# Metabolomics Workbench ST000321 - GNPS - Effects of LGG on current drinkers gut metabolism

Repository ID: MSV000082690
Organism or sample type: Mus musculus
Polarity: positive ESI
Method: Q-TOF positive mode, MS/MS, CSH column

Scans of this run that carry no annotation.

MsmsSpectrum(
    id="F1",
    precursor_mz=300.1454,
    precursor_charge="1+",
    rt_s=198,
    peakList=[(55.057, 79), (87.062, 43), (106.063, 738), (108.078, 103), (118.998, 52), (147.029, 57), (168.037, 47), (244.087, 53), (252.089, 92), (264.123, 33), (273.889, 57), (282.131, 169), (300.145, 999)]
)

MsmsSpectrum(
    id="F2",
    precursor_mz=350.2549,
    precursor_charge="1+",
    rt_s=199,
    peakList=[(50.987, 71), (56.052, 51), (56.083, 49), (57.077, 105), (86.078, 48), (87.063, 970), (89.040, 55), (115.054, 218), (115.093, 999), (116.089, 93), (117.071, 189), (143.089, 586), (152.021, 72), (171.121, 302), (186.886, 51), (220.997, 70), (259.239, 68), (268.026, 133)]
)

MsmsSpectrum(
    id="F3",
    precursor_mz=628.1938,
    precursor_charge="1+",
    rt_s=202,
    peakList=[(49.925, 67), (73.049, 222), (149.049, 113), (150.036, 292), (207.038, 119), (223.065, 71), (224.149, 201), (266.995, 310), (281.051, 333), (341.015, 445), (341.057, 193), (355.066, 999), (371.094, 181), (372.102, 158), (373.996, 68), (429.080, 315), (490.315, 111), (576.013, 66)]
)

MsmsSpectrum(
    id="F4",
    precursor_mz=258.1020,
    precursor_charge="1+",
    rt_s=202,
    peakList=[(69.046, 182), (75.076, 87), (79.055, 206), (93.053, 435), (93.083, 95), (105.848, 88), (106.063, 999), (140.178, 75), (145.020, 113), (168.045, 88), (186.055, 316), (186.122, 138), (190.123, 431), (205.901, 81), (240.082, 368), (240.129, 83), (242.061, 160), (258.099, 857)]
)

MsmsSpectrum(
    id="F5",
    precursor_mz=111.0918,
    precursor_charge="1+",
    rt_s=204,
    peakList=[(42.030, 224), (42.054, 47), (43.056, 257), (52.948, 134), (54.041, 104), (55.042, 88), (56.050, 179), (63.095, 46), (83.059, 642), (95.022, 129), (95.064, 46), (96.069, 999), (111.093, 889)]
)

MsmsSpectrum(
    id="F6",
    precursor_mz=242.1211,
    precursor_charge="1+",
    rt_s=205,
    peakList=[(93.057, 186), (106.066, 999), (150.030, 54), (214.089, 158), (242.125, 172)]
)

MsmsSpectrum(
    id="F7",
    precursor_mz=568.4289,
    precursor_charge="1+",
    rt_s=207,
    peakList=[(69.073, 302), (119.085, 214), (123.083, 172), (133.103, 492), (145.101, 459), (156.087, 246), (159.119, 999), (169.101, 270), (175.153, 431), (177.123, 415), (181.098, 217), (199.035, 330), (201.122, 185), (205.161, 327), (209.127, 252), (240.149, 188), (246.143, 370), (274.155, 216)]
)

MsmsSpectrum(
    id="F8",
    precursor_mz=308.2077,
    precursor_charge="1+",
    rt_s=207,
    peakList=[(59.028, 146), (73.048, 999), (87.062, 793), (89.047, 407), (89.082, 130), (91.022, 201), (102.054, 290), (107.063, 134), (115.060, 269), (115.090, 844), (115.125, 198), (123.041, 116), (129.071, 388), (136.053, 109), (166.171, 126), (176.140, 206), (192.877, 117), (208.249, 119)]
)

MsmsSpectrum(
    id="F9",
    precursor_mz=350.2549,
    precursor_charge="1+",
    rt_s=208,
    peakList=[(42.911, 61), (45.071, 41), (56.047, 214), (78.037, 40), (87.062, 359), (115.060, 81), (115.093, 999), (117.903, 43), (136.088, 47), (161.083, 130), (161.149, 46), (171.123, 146), (181.050, 63), (195.816, 40), (302.008, 42), (304.294, 46)]
)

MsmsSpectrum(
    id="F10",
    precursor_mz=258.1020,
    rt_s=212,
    peakList=[(57.020, 73), (57.069, 137), (59.059, 168), (85.913, 54), (93.057, 188), (93.096, 56), (106.065, 999), (106.133, 43), (135.002, 118), (186.055, 871), (186.186, 63), (194.039, 44), (194.067, 66), (198.217, 47), (200.087, 65), (240.083, 77), (258.100, 291)]
)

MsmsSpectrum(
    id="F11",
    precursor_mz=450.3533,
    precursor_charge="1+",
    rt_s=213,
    peakList=[(42.034, 121), (59.061, 870), (60.082, 999), (101.054, 69), (149.020, 86), (176.200, 65), (189.183, 75), (293.135, 53), (406.170, 62)]
)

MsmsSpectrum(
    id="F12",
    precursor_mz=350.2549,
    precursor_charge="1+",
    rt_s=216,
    peakList=[(59.029, 387), (85.103, 97), (87.063, 685), (115.056, 496), (115.094, 999), (115.141, 96), (117.071, 258), (137.099, 119), (143.091, 221), (161.082, 190), (163.945, 71), (164.917, 95), (171.077, 138), (171.118, 482), (171.158, 71), (252.121, 83), (268.763, 80), (340.166, 126)]
)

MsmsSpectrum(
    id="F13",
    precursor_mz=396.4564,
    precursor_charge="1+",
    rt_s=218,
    peakList=[(49.995, 41), (57.068, 73), (62.913, 36), (77.004, 85), (77.106, 55), (80.955, 100), (85.102, 235), (90.898, 38), (170.211, 38), (199.170, 91), (230.288, 35), (232.139, 36), (263.762, 125), (308.291, 165), (308.378, 34), (370.655, 60), (380.738, 50), (396.454, 999)]
)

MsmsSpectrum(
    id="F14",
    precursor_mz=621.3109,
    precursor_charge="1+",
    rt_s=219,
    peakList=[(57.070, 93), (193.040, 41), (205.039, 47), (215.144, 72), (223.051, 213), (241.068, 47), (271.204, 211), (279.113, 322), (335.178, 238), (397.058, 61), (433.152, 95), (453.125, 327), (509.187, 999), (510.191, 43), (565.247, 252), (621.312, 823)]
)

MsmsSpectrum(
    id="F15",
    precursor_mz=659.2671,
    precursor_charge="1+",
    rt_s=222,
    peakList=[(59.059, 81), (71.083, 34), (105.848, 30), (150.001, 41), (155.977, 37), (174.176, 30), (333.671, 30), (369.967, 36), (410.120, 54), (464.946, 41), (470.769, 68), (471.844, 47), (537.114, 29), (566.141, 40), (569.060, 30), (580.419, 52), (645.323, 28), (659.270, 999)]
)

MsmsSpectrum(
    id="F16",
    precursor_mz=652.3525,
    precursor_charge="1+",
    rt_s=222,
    peakList=[(71.083, 309), (138.139, 77), (197.102, 192), (237.146, 140), (279.109, 183), (291.115, 251), (311.339, 93), (320.828, 103), (335.175, 279), (341.202, 135), (433.142, 92), (453.126, 163), (483.177, 90), (509.194, 437), (510.192, 269), (565.245, 135), (621.313, 999), (622.314, 288)]
)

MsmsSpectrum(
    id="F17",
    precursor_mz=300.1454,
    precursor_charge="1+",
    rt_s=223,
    peakList=[(87.065, 115), (89.064, 72), (93.058, 305), (106.066, 524), (106.137, 58), (143.049, 53), (149.040, 391), (149.159, 49), (165.124, 77), (191.174, 98), (192.186, 54), (240.089, 85), (243.226, 39), (252.083, 54), (264.126, 130), (270.106, 51), (282.161, 44), (300.144, 999)]
)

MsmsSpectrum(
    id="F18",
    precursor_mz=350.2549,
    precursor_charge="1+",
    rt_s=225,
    peakList=[(41.040, 244), (56.047, 96), (59.033, 107), (87.062, 892), (87.093, 180), (89.040, 302), (115.053, 223), (115.094, 999), (116.100, 137), (117.073, 209), (143.088, 122), (171.120, 324), (171.165, 79), (233.105, 79), (246.147, 81), (247.113, 68), (252.116, 67), (254.232, 63)]
)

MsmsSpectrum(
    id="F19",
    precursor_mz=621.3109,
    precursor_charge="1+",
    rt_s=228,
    peakList=[(69.069, 72), (159.089, 104), (213.128, 71), (215.145, 188), (223.048, 138), (243.158, 91), (267.111, 58), (271.201, 251), (271.249, 48), (279.110, 113), (335.177, 301), (397.061, 150), (433.154, 64), (453.115, 347), (509.180, 999), (509.302, 61), (565.252, 251), (621.304, 632)]
)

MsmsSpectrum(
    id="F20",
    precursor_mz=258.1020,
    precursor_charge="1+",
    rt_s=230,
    peakList=[(42.036, 268), (55.056, 198), (73.047, 302), (80.061, 84), (80.950, 71), (80.971, 71), (82.010, 90), (93.057, 334), (106.064, 999), (106.095, 159), (111.975, 76), (168.052, 233), (168.149, 61), (186.050, 192), (199.960, 59), (222.082, 127), (234.843, 62), (240.090, 67)]
)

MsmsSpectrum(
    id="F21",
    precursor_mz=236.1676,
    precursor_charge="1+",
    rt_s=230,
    peakList=[(46.040, 450), (56.046, 999), (129.032, 107), (134.973, 489), (137.122, 236), (195.037, 153), (230.925, 135)]
)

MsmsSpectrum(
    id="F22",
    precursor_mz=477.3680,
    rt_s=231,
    peakList=[(59.060, 999), (60.085, 310), (71.089, 44), (168.200, 51), (225.932, 62), (249.188, 47), (431.098, 56), (459.192, 138)]
)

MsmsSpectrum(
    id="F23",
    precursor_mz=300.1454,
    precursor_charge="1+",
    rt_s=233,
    peakList=[(73.055, 38), (77.040, 147), (93.055, 435), (94.096, 38), (106.065, 831), (106.121, 82), (108.973, 112), (113.939, 38), (149.067, 38), (158.837, 50), (165.039, 92), (183.119, 67), (184.083, 147), (208.050, 61), (221.005, 38), (282.135, 350), (300.147, 999)]
)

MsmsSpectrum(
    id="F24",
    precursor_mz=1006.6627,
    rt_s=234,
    peakList=[(205.114, 112), (259.167, 307), (487.194, 122), (543.259, 159), (599.325, 146), (653.249, 426), (675.346, 109), (709.329, 909), (731.408, 105), (747.369, 204), (765.381, 772), (765.654, 83), (803.117, 95), (803.436, 120), (821.453, 624), (877.480, 147), (880.777, 91), (1006.655, 999)]
)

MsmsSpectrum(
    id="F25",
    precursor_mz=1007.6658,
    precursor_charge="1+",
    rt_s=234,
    peakList=[(259.181, 182), (600.304, 296), (636.242, 193), (653.257, 999), (691.309, 183), (692.324, 238), (709.312, 583), (710.334, 299), (732.407, 182), (747.384, 222), (765.391, 335), (766.388, 547), (803.421, 191), (821.437, 198), (822.456, 472), (860.499, 218), (910.030, 317), (1007.654, 764)]
)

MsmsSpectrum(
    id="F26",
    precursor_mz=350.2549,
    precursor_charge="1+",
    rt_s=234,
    peakList=[(59.029, 42), (87.063, 460), (89.044, 70), (115.059, 206), (115.092, 999), (115.134, 151), (117.070, 118), (133.102, 45), (143.089, 237), (171.123, 401), (254.172, 90)]
)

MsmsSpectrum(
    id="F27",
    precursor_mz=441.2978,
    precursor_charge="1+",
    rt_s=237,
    peakList=[(41.911, 375), (48.969, 319), (189.019, 784), (197.998, 316), (199.206, 392), (259.311, 386), (268.118, 348), (286.130, 686), (302.130, 347), (315.153, 735), (315.207, 403), (321.683, 789), (339.242, 414), (372.911, 344), (377.239, 417), (423.693, 999), (430.815, 376), (430.910, 419)]
)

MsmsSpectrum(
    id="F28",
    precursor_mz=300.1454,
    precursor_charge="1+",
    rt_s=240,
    peakList=[(89.055, 89), (93.058, 145), (106.066, 999), (151.016, 56), (214.139, 43), (252.086, 64), (282.127, 100), (300.146, 810)]
)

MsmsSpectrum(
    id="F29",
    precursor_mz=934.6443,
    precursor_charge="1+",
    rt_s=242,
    peakList=[(260.175, 62), (415.176, 98), (471.238, 178), (471.283, 105), (527.295, 352), (581.229, 409), (583.361, 80), (619.279, 130), (637.294, 577), (638.291, 54), (675.355, 359), (693.368, 572), (731.417, 300), (749.425, 999), (750.428, 89), (787.470, 98), (805.486, 98), (934.643, 226)]
)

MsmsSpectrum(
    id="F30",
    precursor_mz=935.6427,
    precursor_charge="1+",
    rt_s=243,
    peakList=[(415.172, 320), (527.300, 634), (528.297, 159), (581.236, 261), (582.234, 166), (584.346, 323), (619.299, 257), (637.309, 416), (638.305, 461), (639.427, 382), (693.361, 655), (694.354, 358), (694.425, 320), (731.406, 408), (732.426, 343), (749.423, 383), (750.414, 999), (935.629, 334)]
)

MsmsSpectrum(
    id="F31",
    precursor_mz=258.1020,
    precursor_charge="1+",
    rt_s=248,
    peakList=[(45.014, 210), (55.052, 449), (55.077, 62), (58.068, 216), (89.931, 61), (106.067, 999), (106.098, 183), (139.100, 72), (139.138, 46), (168.823, 53), (186.060, 73), (196.862, 53), (216.140, 53), (222.056, 57), (240.082, 181)]
)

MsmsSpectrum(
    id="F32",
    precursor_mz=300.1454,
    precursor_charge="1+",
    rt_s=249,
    peakList=[(60.079, 89), (93.058, 121), (104.952, 43), (106.067, 999), (106.103, 106), (108.081, 150), (118.159, 45), (137.007, 208), (165.036, 66), (170.091, 173), (184.044, 95), (199.091, 93), (236.077, 59), (252.083, 166), (252.842, 68), (266.869, 52), (270.098, 105), (282.130, 86)]
)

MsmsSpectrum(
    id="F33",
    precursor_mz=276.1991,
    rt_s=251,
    peakList=[(51.919, 102), (52.958, 98), (56.048, 120), (59.032, 409), (81.002, 90), (83.062, 201), (87.064, 999), (87.108, 125), (97.135, 97), (103.918, 76), (115.051, 149), (115.092, 801), (117.073, 207), (147.076, 242), (174.184, 91), (189.146, 360), (241.125, 76), (274.142, 77)]
)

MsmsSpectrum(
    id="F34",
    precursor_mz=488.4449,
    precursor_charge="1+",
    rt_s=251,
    peakList=[(69.047, 248), (69.066, 112), (71.080, 99), (89.062, 242), (111.119, 193), (111.151, 52), (127.110, 49), (137.056, 88), (158.967, 195), (163.085, 59), (165.102, 77), (173.086, 66), (177.084, 106), (267.114, 93), (417.379, 140), (429.362, 59), (471.423, 296), (488.450, 999)]
)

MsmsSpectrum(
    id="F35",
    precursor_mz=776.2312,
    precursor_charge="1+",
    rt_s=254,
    peakList=[(59.059, 308), (281.052, 742), (281.110, 97), (341.009, 299), (342.011, 286), (353.666, 82), (355.061, 991), (355.137, 113), (355.946, 122), (371.091, 999), (371.760, 117), (414.214, 80), (415.024, 151), (429.073, 99), (429.101, 83), (430.066, 104), (514.840, 108), (714.680, 80)]
)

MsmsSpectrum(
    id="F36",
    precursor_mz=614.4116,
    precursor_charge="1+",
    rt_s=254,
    peakList=[(45.035, 33), (83.060, 29), (109.845, 28), (124.076, 90), (156.020, 28), (221.144, 54), (269.069, 28), (271.791, 33), (287.019, 69), (298.068, 194), (298.147, 33), (306.707, 45), (381.174, 36), (395.219, 33), (484.889, 28), (509.725, 33), (549.278, 89), (614.407, 999)]
)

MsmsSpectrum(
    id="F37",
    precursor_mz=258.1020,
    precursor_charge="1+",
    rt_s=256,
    peakList=[(61.965, 123), (73.070, 68), (81.972, 77), (106.064, 999), (106.126, 102), (120.081, 167), (135.026, 128), (168.047, 121), (186.058, 618), (189.937, 68), (194.051, 138), (205.084, 124), (206.754, 68), (222.072, 107), (224.049, 135), (240.084, 123), (240.154, 164), (242.081, 300)]
)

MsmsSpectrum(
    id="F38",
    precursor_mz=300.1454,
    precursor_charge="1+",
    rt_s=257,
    peakList=[(80.044, 92), (87.062, 76), (93.057, 105), (106.064, 824), (106.115, 50), (232.901, 50), (236.086, 78), (252.094, 100), (264.131, 65), (282.130, 178), (282.190, 36), (286.179, 66), (300.145, 999)]
)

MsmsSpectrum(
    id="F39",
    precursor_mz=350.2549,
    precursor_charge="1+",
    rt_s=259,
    peakList=[(56.049, 221), (87.062, 999), (115.093, 946), (115.126, 158), (115.924, 55), (117.076, 348), (143.021, 96), (143.089, 160), (157.061, 96), (169.792, 53), (171.125, 430), (184.951, 64), (194.027, 54), (210.092, 98), (227.198, 160), (269.192, 57), (283.910, 66), (296.838, 179)]
)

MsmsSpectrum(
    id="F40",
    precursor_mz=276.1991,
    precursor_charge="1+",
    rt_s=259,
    peakList=[(45.055, 180), (57.038, 116), (66.058, 106), (68.071, 116), (87.060, 374), (115.095, 999), (133.171, 259), (143.091, 180), (148.136, 138), (155.812, 116), (202.977, 108), (205.178, 110), (211.962, 299), (254.076, 179), (268.089, 190)]
)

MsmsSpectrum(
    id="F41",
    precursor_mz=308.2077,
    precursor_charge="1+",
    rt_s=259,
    peakList=[(71.998, 92), (73.046, 510), (73.084, 124), (87.062, 808), (87.113, 115), (90.007, 99), (103.053, 149), (111.142, 86), (115.094, 289), (117.077, 87), (122.980, 194), (125.861, 207), (129.072, 999), (129.113, 88), (171.109, 106), (194.940, 117), (276.105, 91), (277.004, 93)]
)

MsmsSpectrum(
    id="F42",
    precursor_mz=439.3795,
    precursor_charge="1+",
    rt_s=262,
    peakList=[(57.071, 963), (61.928, 48), (62.032, 55), (71.086, 683), (83.080, 114), (85.103, 370), (95.085, 999), (109.100, 440), (156.025, 49), (171.840, 54), (183.172, 76), (226.183, 126), (227.109, 61), (258.035, 87), (264.836, 52), (309.174, 77), (397.312, 51), (415.081, 51)]
)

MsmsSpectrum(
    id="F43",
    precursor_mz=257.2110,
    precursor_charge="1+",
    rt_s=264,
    peakList=[(43.064, 289), (55.055, 280), (55.077, 150), (57.032, 877), (57.069, 999), (67.059, 847), (71.086, 471), (87.972, 143), (89.049, 315), (134.099, 510), (151.040, 557), (175.099, 387), (175.139, 180), (179.016, 165), (205.152, 165), (217.098, 630), (217.172, 172), (227.857, 141)]
)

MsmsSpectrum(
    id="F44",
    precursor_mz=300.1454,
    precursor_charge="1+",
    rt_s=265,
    peakList=[(45.032, 53), (59.061, 67), (72.898, 41), (87.062, 111), (93.053, 119), (106.066, 692), (108.080, 77), (108.129, 32), (137.009, 35), (141.162, 76), (147.027, 41), (168.057, 29), (186.063, 154), (201.076, 77), (283.146, 75), (285.062, 144), (294.705, 31), (300.143, 999)]
)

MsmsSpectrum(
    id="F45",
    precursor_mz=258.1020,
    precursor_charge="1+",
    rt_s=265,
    peakList=[(63.031, 54), (93.056, 999), (100.977, 46), (106.066, 338), (120.008, 46), (121.833, 54), (133.013, 47), (135.893, 46), (136.987, 66), (160.187, 50), (173.084, 738), (173.111, 192), (173.207, 85), (186.051, 391), (186.093, 96), (218.143, 46), (227.836, 59), (239.291, 68)]
)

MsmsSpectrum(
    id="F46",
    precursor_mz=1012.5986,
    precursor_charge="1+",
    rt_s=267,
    peakList=[(43.016, 25), (43.033, 19), (175.135, 26), (203.935, 16), (253.200, 49), (274.180, 65), (327.713, 15), (346.883, 24), (407.078, 22), (493.571, 20), (497.186, 16), (613.552, 15), (651.143, 33), (743.339, 19), (771.555, 15), (788.220, 95), (1006.618, 35), (1012.596, 999)]
)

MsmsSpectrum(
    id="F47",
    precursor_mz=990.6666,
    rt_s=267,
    peakList=[(226.125, 60), (260.166, 232), (471.197, 337), (472.178, 84), (527.274, 164), (583.303, 64), (637.270, 571), (639.395, 91), (675.361, 149), (687.759, 92), (693.324, 802), (693.417, 102), (701.755, 101), (731.417, 78), (749.374, 332), (805.469, 92), (861.509, 102), (990.659, 999)]
)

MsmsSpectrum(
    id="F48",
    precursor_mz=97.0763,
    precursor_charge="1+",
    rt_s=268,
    peakList=[(41.038, 101), (42.035, 756), (42.056, 143), (43.050, 109), (53.974, 79), (56.047, 999), (56.076, 128), (78.985, 104)]
)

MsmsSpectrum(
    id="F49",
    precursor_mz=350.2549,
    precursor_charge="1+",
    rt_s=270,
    peakList=[(56.055, 58), (61.007, 145), (61.036, 45), (86.065, 92), (87.059, 999), (89.040, 141), (89.062, 253), (89.089, 48), (115.060, 54), (115.095, 681), (143.084, 129), (171.120, 120), (246.155, 84), (273.716, 82)]
)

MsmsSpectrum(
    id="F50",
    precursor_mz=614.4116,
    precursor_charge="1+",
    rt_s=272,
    peakList=[(59.061, 160), (92.990, 29), (153.924, 21), (160.971, 24), (171.059, 29), (187.962, 36), (187.993, 27), (233.832, 24), (277.187, 94), (284.258, 66), (332.077, 30), (378.701, 23), (415.234, 51), (415.303, 25), (420.481, 21), (433.131, 25), (554.707, 25), (614.407, 999)]
)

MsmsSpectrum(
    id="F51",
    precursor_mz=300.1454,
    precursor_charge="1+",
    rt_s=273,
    peakList=[(89.051, 39), (93.055, 56), (93.070, 38), (98.094, 39), (106.066, 708), (133.017, 41), (253.089, 76), (264.118, 104), (279.053, 33), (282.135, 218), (282.189, 30), (300.147, 999)]
)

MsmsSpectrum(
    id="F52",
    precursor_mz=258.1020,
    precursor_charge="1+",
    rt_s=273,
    peakList=[(54.031, 153), (55.053, 108), (93.057, 344), (99.081, 43), (106.065, 743), (106.103, 112), (113.013, 63), (123.878, 49), (160.822, 105), (179.085, 51), (183.104, 138), (186.054, 508), (186.156, 59), (201.090, 45), (202.157, 100), (222.073, 67), (240.083, 366), (258.102, 999)]
)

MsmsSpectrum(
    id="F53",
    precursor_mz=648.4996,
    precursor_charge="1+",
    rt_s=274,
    peakList=[(71.084, 66), (99.888, 67), (202.123, 124), (298.135, 70), (332.158, 86), (349.166, 219), (351.178, 118), (352.184, 78), (364.193, 210), (447.350, 59), (476.133, 44), (615.461, 695), (615.525, 175), (629.488, 43), (630.494, 999), (630.672, 54), (633.489, 61), (648.495, 110)]
)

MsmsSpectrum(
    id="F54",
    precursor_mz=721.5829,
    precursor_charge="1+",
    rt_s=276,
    peakList=[(59.059, 265), (71.882, 76), (72.928, 337), (81.090, 61), (123.086, 59), (146.156, 87), (184.071, 999), (184.116, 113), (360.261, 75), (370.343, 150), (379.807, 61), (400.834, 89), (453.692, 61), (456.345, 214), (627.889, 80), (680.365, 79), (691.062, 62), (721.577, 188)]
)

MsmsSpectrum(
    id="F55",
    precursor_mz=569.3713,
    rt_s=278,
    peakList=[(90.002, 162), (100.061, 114), (128.071, 296), (158.816, 159), (160.186, 194), (226.901, 110), (228.816, 112), (288.253, 110), (356.819, 125), (401.194, 999), (427.888, 110), (471.193, 144), (475.054, 110), (499.016, 186), (521.229, 152), (526.821, 120), (543.697, 110), (554.968, 127)]
)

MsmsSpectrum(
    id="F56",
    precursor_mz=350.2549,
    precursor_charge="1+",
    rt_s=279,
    peakList=[(87.061, 746), (89.048, 308), (90.982, 342), (91.025, 60), (101.126, 60), (115.058, 239), (115.094, 999), (115.122, 170), (116.089, 156), (117.072, 97), (143.091, 258), (143.124, 60), (171.115, 313), (171.184, 93), (201.132, 60), (202.189, 94), (291.078, 112), (293.070, 84)]
)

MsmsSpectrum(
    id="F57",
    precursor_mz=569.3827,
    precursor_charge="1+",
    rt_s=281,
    peakList=[(118.947, 60), (169.964, 17), (193.771, 23), (231.798, 19), (231.868, 19), (267.141, 31), (298.868, 77), (304.920, 24), (324.880, 60), (348.050, 19), (359.737, 25), (401.169, 26), (423.313, 16), (462.332, 22), (483.100, 16), (492.985, 19), (537.660, 17), (569.385, 999)]
)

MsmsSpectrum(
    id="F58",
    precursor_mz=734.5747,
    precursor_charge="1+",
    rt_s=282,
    peakList=[(42.034, 45), (264.261, 46), (272.259, 63), (282.285, 48), (300.285, 119), (318.295, 40), (508.069, 53), (536.507, 97), (536.560, 55), (554.510, 999), (555.520, 58), (572.525, 675), (572.634, 65), (573.523, 93)]
)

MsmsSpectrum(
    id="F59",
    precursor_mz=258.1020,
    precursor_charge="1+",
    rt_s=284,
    peakList=[(55.054, 123), (93.057, 80), (106.063, 999), (118.991, 84), (168.032, 62), (186.059, 201), (190.823, 63), (220.066, 78), (240.100, 42)]
)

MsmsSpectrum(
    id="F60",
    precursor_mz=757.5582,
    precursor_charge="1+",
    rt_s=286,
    peakList=[(109.857, 375), (124.996, 58), (184.075, 999), (207.104, 83), (246.103, 92), (519.337, 84), (757.559, 298)]
)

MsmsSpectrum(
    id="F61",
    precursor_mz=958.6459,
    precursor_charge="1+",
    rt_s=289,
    peakList=[(144.006, 96), (145.042, 149), (216.916, 150), (244.123, 197), (321.249, 106), (337.275, 754), (339.822, 175), (392.876, 117), (418.388, 77), (548.799, 78), (575.076, 86), (599.514, 82), (617.512, 999), (618.496, 176), (701.673, 86), (710.523, 77), (781.787, 302), (804.560, 81)]
)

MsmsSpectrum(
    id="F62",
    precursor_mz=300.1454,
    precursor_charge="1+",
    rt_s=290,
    peakList=[(41.037, 36), (80.052, 49), (93.058, 32), (95.086, 43), (106.067, 382), (106.112, 29), (122.099, 17), (174.070, 18), (177.122, 18), (180.085, 25), (186.054, 26), (193.069, 23), (236.097, 102), (252.077, 38), (252.114, 18), (281.005, 57), (282.126, 93), (300.143, 999)]
)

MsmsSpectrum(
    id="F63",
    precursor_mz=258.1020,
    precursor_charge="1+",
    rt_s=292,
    peakList=[(47.953, 45), (55.916, 41), (57.070, 310), (59.059, 205), (80.045, 132), (93.060, 652), (106.064, 999), (106.116, 54), (113.920, 59), (119.130, 49), (144.130, 41), (159.853, 44), (186.056, 223), (196.242, 42), (217.992, 41), (242.096, 80), (256.078, 63), (258.098, 794)]
)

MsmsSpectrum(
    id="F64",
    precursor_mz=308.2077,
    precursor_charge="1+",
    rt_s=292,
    peakList=[(51.935, 79), (54.015, 139), (73.049, 590), (73.074, 158), (76.015, 85), (76.905, 69), (87.059, 315), (110.049, 74), (115.049, 365), (115.093, 266), (129.071, 999), (230.262, 66), (240.179, 194), (242.224, 72), (266.037, 84), (269.814, 66), (296.236, 66), (303.885, 69)]
)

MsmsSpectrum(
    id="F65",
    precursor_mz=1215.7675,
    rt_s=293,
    peakList=[(93.870, 269), (218.919, 999), (351.259, 869), (404.304, 254), (406.455, 318), (486.147, 286), (490.693, 252), (537.453, 292), (589.114, 731), (708.476, 346), (735.801, 299), (814.022, 390), (884.887, 276), (937.539, 503), (1116.938, 318), (1147.023, 264), (1159.703, 358), (1184.233, 636)]
)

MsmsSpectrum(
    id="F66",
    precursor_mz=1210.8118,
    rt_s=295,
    peakList=[(259.168, 999), (673.336, 42), (731.411, 64), (783.340, 42), (839.392, 61), (895.459, 81), (951.530, 158), (989.579, 42), (1007.578, 154), (1007.683, 41), (1063.647, 199), (1119.698, 199), (1175.765, 90)]
)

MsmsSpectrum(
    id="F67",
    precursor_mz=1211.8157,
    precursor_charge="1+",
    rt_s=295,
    peakList=[(259.169, 999), (260.174, 135), (617.259, 53), (783.318, 42), (839.387, 56), (840.401, 77), (841.527, 55), (895.461, 73), (896.466, 50), (952.526, 86), (1008.578, 87), (1045.645, 41), (1063.653, 98), (1064.654, 129), (1119.682, 65), (1120.700, 206)]
)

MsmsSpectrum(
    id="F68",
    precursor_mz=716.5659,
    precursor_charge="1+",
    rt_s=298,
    peakList=[(121.105, 62), (252.268, 47), (264.269, 999), (272.257, 76), (282.280, 88), (506.499, 238), (518.494, 847), (520.504, 135), (536.501, 606), (698.559, 507)]
)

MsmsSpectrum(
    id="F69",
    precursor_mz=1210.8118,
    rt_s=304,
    peakList=[(259.169, 999), (673.348, 45), (787.471, 45), (895.421, 92), (951.490, 80), (1007.600, 105), (1028.313, 42), (1063.641, 102), (1119.690, 131)]
)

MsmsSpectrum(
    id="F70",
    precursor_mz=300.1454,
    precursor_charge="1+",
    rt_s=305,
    peakList=[(41.035, 95), (80.049, 33), (87.056, 158), (93.058, 75), (106.065, 798), (109.097, 38), (125.873, 74), (165.038, 60), (172.023, 32), (236.087, 76), (270.079, 94), (270.141, 37), (300.145, 999)]
)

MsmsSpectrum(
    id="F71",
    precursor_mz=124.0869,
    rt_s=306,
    peakList=[(42.038, 480), (46.995, 151), (47.046, 116), (59.060, 144), (83.058, 999), (113.980, 167), (124.088, 142)]
)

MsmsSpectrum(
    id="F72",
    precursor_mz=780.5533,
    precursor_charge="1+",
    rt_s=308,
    peakList=[(86.097, 57), (146.981, 84), (147.025, 22), (184.070, 18), (524.302, 17), (575.494, 52), (597.486, 263), (597.719, 16), (598.490, 34), (721.479, 327), (721.690, 15), (722.486, 25), (722.858, 20), (722.995, 13), (780.554, 999)]
)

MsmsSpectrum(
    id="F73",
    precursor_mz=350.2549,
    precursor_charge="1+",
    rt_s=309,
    peakList=[(45.009, 52), (56.052, 155), (56.075, 52), (57.037, 80), (59.061, 287), (59.083, 55), (72.101, 72), (87.064, 461), (89.043, 260), (89.065, 183), (115.053, 67), (115.094, 999), (116.088, 94), (117.067, 159), (119.927, 73), (143.086, 325), (151.103, 55), (171.113, 70)]
)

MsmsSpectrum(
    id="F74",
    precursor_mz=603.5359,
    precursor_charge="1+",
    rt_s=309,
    peakList=[(57.066, 245), (71.092, 400), (81.070, 335), (85.097, 909), (93.069, 240), (93.092, 135), (95.082, 340), (111.076, 215), (123.120, 601), (123.160, 137), (148.063, 208), (151.147, 254), (176.831, 195), (263.252, 191), (352.167, 176), (441.778, 250), (579.728, 127), (603.541, 999)]
)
